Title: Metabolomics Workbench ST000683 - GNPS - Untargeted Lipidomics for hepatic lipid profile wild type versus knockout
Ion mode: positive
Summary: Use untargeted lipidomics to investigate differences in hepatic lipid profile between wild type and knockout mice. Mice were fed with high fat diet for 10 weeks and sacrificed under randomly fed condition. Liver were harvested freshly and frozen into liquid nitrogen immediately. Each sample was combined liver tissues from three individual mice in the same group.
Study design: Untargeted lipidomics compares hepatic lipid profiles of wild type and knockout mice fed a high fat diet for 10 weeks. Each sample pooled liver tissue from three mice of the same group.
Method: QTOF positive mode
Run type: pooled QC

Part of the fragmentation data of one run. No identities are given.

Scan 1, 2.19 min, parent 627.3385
over 30%	627.3452
10 to 30%	97.0775
up to 10%	139.1232 231.1671 345.2113 349.2083 415.2599 518.3188 531.2679 567.2032 594.1636 610.2150 610.2296 610.2568 616.1635 617.1641

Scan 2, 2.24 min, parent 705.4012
over 30%	175.1183 351.2266 705.4069
up to 10%	158.0917 184.0706 329.2407 377.2706 427.2133 427.2560 449.0966 542.2031 617.1771 623.4288 644.4208 645.1429 645.1799 645.2455 645.3187 645.4002 645.4397 646.3691 647.4291 664.3765 687.4484

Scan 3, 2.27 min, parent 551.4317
over 30%	295.1948 551.4348
10 to 30%	534.2787
up to 10%	119.0852 120.0895 133.0657 134.0688 184.0776 185.0757 235.0426 237.1674 238.1667 295.0525 309.1303 313.2124 399.2038 414.1989 431.1369 491.2363 491.2648 491.2988 534.3141

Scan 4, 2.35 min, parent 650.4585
over 30%	524.3707
10 to 30%	184.0728
up to 10%	104.1072 506.3600 546.3430

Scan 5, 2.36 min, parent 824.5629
over 30%	546.3525 824.5688
10 to 30%	465.2361 487.2807
up to 10%	104.1085 262.0842 524.3691 525.3693 544.6298 562.3132 568.3264 821.9736

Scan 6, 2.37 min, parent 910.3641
over 30%	654.1306 910.3697
10 to 30%	524.3728 546.3519
up to 10%	104.1064 387.4014 487.2828 525.3465 525.3864 537.1159 547.3545 548.3392 562.3437 610.1507 616.1929 628.3453 632.1710 672.1541 699.9197 805.0131 805.5316 850.2825 850.3252 850.5703 850.6091 852.3380 852.3910 892.5477

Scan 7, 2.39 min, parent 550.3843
over 30%	184.0708 550.3815
10 to 30%	533.2805
up to 10%	86.0964 104.1073 119.0859 120.0880 124.9971 133.0649 166.0685 235.1481 237.1598 264.1329 309.1317 341.3053 399.2248 412.1828 413.1978 447.2886 487.2757 490.2817 490.3039 491.2951 506.3650 521.2620 532.3708 532.4045 548.6642

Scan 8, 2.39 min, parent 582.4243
over 30%	524.3701
10 to 30%	184.0726 582.4241
up to 10%	104.1071 506.3590

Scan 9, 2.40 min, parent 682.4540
over 30%	622.3359
10 to 30%	554.3354 682.4461
up to 10%	104.1069 162.9464 302.1397 447.2035 447.2341 459.2085 503.2384 506.3040 524.3679 524.3910 525.3546 541.3126 543.3465 543.8375 546.3507 554.3679 554.8105 554.8375 561.1562 562.3255 622.1768 624.4091 661.2231 664.3088 665.4734

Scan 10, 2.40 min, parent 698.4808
over 30%	524.3700 698.4819
10 to 30%	638.1571
up to 10%	104.1082 184.0721 506.3597 521.1348 594.1647

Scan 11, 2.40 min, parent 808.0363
over 30%	546.3528
10 to 30%	487.2751 547.3582 808.0351
up to 10%	104.1076 488.2881 524.3687 543.3509 747.4890

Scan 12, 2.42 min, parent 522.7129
over 30%	184.0727 459.2183 491.7938 500.7982 501.2958
10 to 30%	104.1079 192.9578 403.2028 460.2187 477.2359 492.2935 504.3514 506.3598 507.3661
up to 10%	118.9216 125.0025 136.9303 210.9639 282.1637 323.2282 341.2975 341.3071 342.3168 350.1518 358.6644 478.2217 478.2538 520.2728

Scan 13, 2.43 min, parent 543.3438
over 30%	543.3445
10 to 30%	506.3612
up to 10%	86.0981 104.1080 162.9470 184.0721 236.9886 240.1024 286.9384 296.0575 316.9517 323.2224 341.3043 403.1906 447.2244 447.2915 459.2175 503.2437 506.2924 507.3727 513.8046 514.3162

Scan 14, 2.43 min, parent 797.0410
over 30%	524.3695 546.3525 797.0338
10 to 30%	487.2777 525.3742 547.3527
up to 10%	104.1063 184.0729 185.0749 341.3088 386.0584 488.2874 501.1692 506.3558 506.3796 507.3640 535.8593 544.6370 627.4733 627.4937 729.4098 785.4642 794.4937 794.5339

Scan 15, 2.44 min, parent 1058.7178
over 30%	1058.7184
10 to 30%	1047.7222
up to 10%	104.1065 184.0727 506.3577 524.3731 538.3832 546.3484 785.4379 797.0343 1048.7405 1055.3328 1055.8391

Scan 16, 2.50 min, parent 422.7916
over 30%	321.2116 322.2155 422.7926
10 to 30%	282.1666 323.2227
up to 10%	57.0716 86.1067 104.1116 118.9180 125.0014 162.9428 184.0716 192.9535 208.0132 224.0977 240.0976 296.0602 304.2147 305.2314 324.2222 340.2249 362.2303 363.2322 363.2968 381.2215 381.2627 382.2329 382.2575

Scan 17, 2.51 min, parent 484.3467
over 30%	343.3119 466.3197
10 to 30%	341.3042 342.3082
up to 10%	62.0624 155.0099 305.2310 310.3100 311.3176 312.3197 364.2679 422.2829 423.2749 464.3076 482.7895

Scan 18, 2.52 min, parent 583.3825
over 30%	219.1749 525.3759 583.3912
10 to 30%	524.3707
up to 10%	104.1082 163.1113 184.0736 185.0767 203.1438 507.3643 510.2964

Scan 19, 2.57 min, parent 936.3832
over 30%	654.1308 936.3831
10 to 30%	637.3052 654.3331
up to 10%	219.1698 282.2822 300.1585 300.2913 300.3217 301.1384 537.1129 546.3477 546.3676 581.2337 583.3840 610.1390 610.1673 638.3173 640.3249 641.3175 655.3212 656.3589 658.3264 659.2922 672.1147 672.1520 876.3263 876.5186

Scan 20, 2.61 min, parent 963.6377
over 30%	482.3225 963.6323
10 to 30%	464.3119
up to 10%	326.3005 327.2316 341.3051 637.3034 659.2875 903.4376

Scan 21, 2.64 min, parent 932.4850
over 30%	637.3060 654.3331
10 to 30%	581.2425 932.4844
up to 10%	279.1577 525.1796

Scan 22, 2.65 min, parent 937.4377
over 30%	301.1410 659.2869 937.4384

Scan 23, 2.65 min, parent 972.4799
over 30%	637.3049
10 to 30%	581.2421 638.3092 654.3303 972.4783
up to 10%	525.1795 582.2460 655.3322

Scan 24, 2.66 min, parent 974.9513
over 30%	637.3060 659.2869 974.9533
10 to 30%	581.2405 638.3090 654.3286 660.2892
up to 10%	525.1787 582.2447 639.3099 640.3153 655.3344 656.3317 966.4533 966.9520

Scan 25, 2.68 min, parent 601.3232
over 30%	601.3257
10 to 30%	71.0625 592.9148
up to 10%	59.0607 117.0926 133.0822 175.0996 177.1150 220.1753 397.2351 415.2419 416.2576 525.3693 531.2736 541.1797 583.4108 593.4240

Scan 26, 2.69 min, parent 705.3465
over 30%	175.1178 645.3232 705.3484
10 to 30%	69.0460 617.1788
up to 10%	184.0702 185.0751 186.0763 531.2524 545.1830 587.1959 616.1747 617.2089 618.1646 644.2997 644.3340 645.1666 645.2979 645.4857 646.1384 664.2723 664.3015

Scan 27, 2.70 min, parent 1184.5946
over 30%	531.2743 1184.6016
10 to 30%	637.3063
up to 10%	119.0866 263.1274 307.1186 397.2039 411.1822 548.2988 581.2436 654.3324

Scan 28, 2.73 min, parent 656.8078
over 30%	583.2424 616.1794 639.3091 640.3105
10 to 30%	581.2383 584.2542 637.3015
up to 10%	127.0979 337.0366 338.0256 339.0247 347.2241 394.0902 395.0757 525.1637 525.1801 526.1785 526.1995 527.1778 527.2031 528.1667 582.2161 582.2529 584.2352 637.3262 638.2826 638.3171 654.3156

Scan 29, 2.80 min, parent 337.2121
over 30%	59.0627 337.2142
up to 10%	59.0915 216.9559 254.1457 279.0877

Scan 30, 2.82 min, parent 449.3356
over 30%	59.0619 449.3387
10 to 30%	348.2240
up to 10%	219.0990 289.0458 389.0086 389.0337 389.1979 389.2982

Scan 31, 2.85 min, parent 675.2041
over 30%	615.1829 616.1760 617.1839
up to 10%	145.1070 184.0721 397.2967 498.1454 499.1632 539.1411 546.3049 555.1481 556.1540 557.1549 557.1710 557.1829 558.1623 571.1810 614.1711 615.3342 619.2564 639.1642

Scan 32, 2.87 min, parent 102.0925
over 30%	60.0474 60.0825 102.0919
up to 10%	53.0080 58.0690 72.0823 74.0972 84.0817

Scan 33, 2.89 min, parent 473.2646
over 30%	473.2670
10 to 30%	59.0633 413.2514
up to 10%	301.1407 342.3894 413.2759

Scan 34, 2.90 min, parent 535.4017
over 30%	535.3989
10 to 30%	526.8818
up to 10%	59.0646 87.0427 89.0624 119.0853 133.0831 145.1174 155.0927 177.1129 221.1335 341.7746 377.1081 415.2485 503.3106 518.2514 527.3795 529.3325

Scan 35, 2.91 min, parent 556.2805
over 30%	539.2548
10 to 30%	159.0793 556.2867
up to 10%	107.0499 131.0882 133.0644 175.0163 223.0622 231.0762 253.1198 268.9956 269.1016 355.0665 356.0651 357.0591 371.2217 372.1027 373.0982 483.1768 483.1916

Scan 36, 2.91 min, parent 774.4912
over 30%	615.4633 774.4927
10 to 30%	633.4688 756.4903
up to 10%	137.0533 137.0632 184.0665 249.1834 277.1827 338.2157 339.2841 351.2205 654.1611 670.1429 714.1386 714.2310 738.4664 756.4489 756.5245

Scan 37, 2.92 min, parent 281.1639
over 30%	149.0230 150.0262 151.0279
10 to 30%	207.0922 281.1669
up to 10%	59.0636 65.0375 94.0360 98.9743 121.0317 122.0306 123.0332 196.1410 197.0969 198.1643 205.0827 205.0904 206.0914

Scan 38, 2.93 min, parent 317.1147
over 30%	317.1164
10 to 30%	256.9662
up to 10%	59.0619 88.1093 98.9751 170.0855 196.9256 197.0846 257.1122 282.2458

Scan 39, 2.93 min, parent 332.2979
over 30%	315.2687 332.2982
10 to 30%	266.2829 267.2643 314.2849
up to 10%	57.0375 57.0732 61.0129 70.0679 71.0880 91.0560 95.0846 119.0830 142.0850 149.0548 149.1276 231.1289 240.2693 241.1757 249.2505 266.2565 290.1393 296.9167 297.1653 297.2621 315.1459 315.2144 315.2322

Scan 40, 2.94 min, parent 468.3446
over 30%	468.3393
10 to 30%	425.3023 450.3380
up to 10%	62.0641 75.0481 85.0319 142.0243 155.0102 173.0197 177.1127 283.1689 295.3249 296.3203 327.3307 407.2899 408.0138 409.3294 450.2946 451.3839 451.4149 466.8400

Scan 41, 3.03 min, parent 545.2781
over 30%	435.1688 545.2791
10 to 30%	183.0401 229.0020 379.1089
up to 10%	144.9459 165.0292 184.0717 485.1226 485.3386

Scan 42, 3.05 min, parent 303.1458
over 30%	303.1439
up to 10%	59.0596 59.0646 60.0455 88.1153 138.9606 155.0823 202.1360 219.0957 220.1104 220.9635 242.9955 244.1277 258.9538 268.1866 285.1473 286.1886

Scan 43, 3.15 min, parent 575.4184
over 30%	149.0221 279.1595 280.1621 575.4185
10 to 30%	150.0254 205.0852 206.0885 387.3089 517.3686
up to 10%	59.0624 119.0837 121.0255 133.1011 161.1327 296.1897 297.1920 310.2728 343.2665 387.2906 389.2632 455.2490 499.3535 515.1528 515.3582 516.3147 540.4198 557.3564 573.5899

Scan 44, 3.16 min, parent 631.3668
over 30%	59.0618 511.2313 536.2281 614.1845 614.2094
10 to 30%	199.0263 223.0968 301.1289 353.1573 468.3559 473.3925 484.3848 530.1517 546.3501 558.1594 569.1935 571.3780 573.3297 587.3976 595.3088 596.2217 613.2020 614.1565
up to 10%	143.1605 229.1059 301.1496 571.1671 571.1907

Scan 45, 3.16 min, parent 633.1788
over 30%	616.1741 633.1747
10 to 30%	498.1509 571.1744
up to 10%	514.1522 525.1815 542.1312 555.1517 556.1578 557.1545 557.1844 560.1470 573.1447 573.1749 574.1562 597.1608 615.1461 615.1700

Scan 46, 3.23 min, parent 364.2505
over 30%	323.2254 329.2966 347.3074
10 to 30%	255.2572
up to 10%	57.0731 71.0840 72.0918 81.0643 84.0853 85.1010 86.0720 95.0818 115.0780 139.1355 149.0228 151.0975 152.0527 254.2519 272.2697 273.2744 281.1827 327.2897 328.2858 329.1684 341.2433 346.2925 347.2006 364.2494

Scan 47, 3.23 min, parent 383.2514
over 30%	323.2257 383.2537
up to 10%	301.1412 324.2272 341.2369

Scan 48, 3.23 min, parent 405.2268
over 30%	323.2245 405.2292
10 to 30%	345.2229 364.2599
up to 10%	59.0616 123.0408 127.1017 222.1263 322.2084 327.2787 370.3300 387.2673

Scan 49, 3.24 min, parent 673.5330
over 30%	329.2427 673.5303
10 to 30%	367.2815 613.4972
up to 10%	315.2273 328.2053 389.2646 614.1664 614.1927 615.1772 616.1744 632.1623 638.1664 638.4698

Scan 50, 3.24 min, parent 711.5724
over 30%	367.2816
10 to 30%	651.5422 711.5742
up to 10%	307.2440 329.2484 427.2893 591.5143

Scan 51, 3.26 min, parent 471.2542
over 30%	471.2559
10 to 30%	413.2600
up to 10%	59.0621 113.0589 127.0961 193.0136 309.2428 310.2451 310.2637 323.2230 328.2913 329.2458 370.2705 411.2533 411.3007 411.3349 430.3332 436.3695 453.3970 454.2178
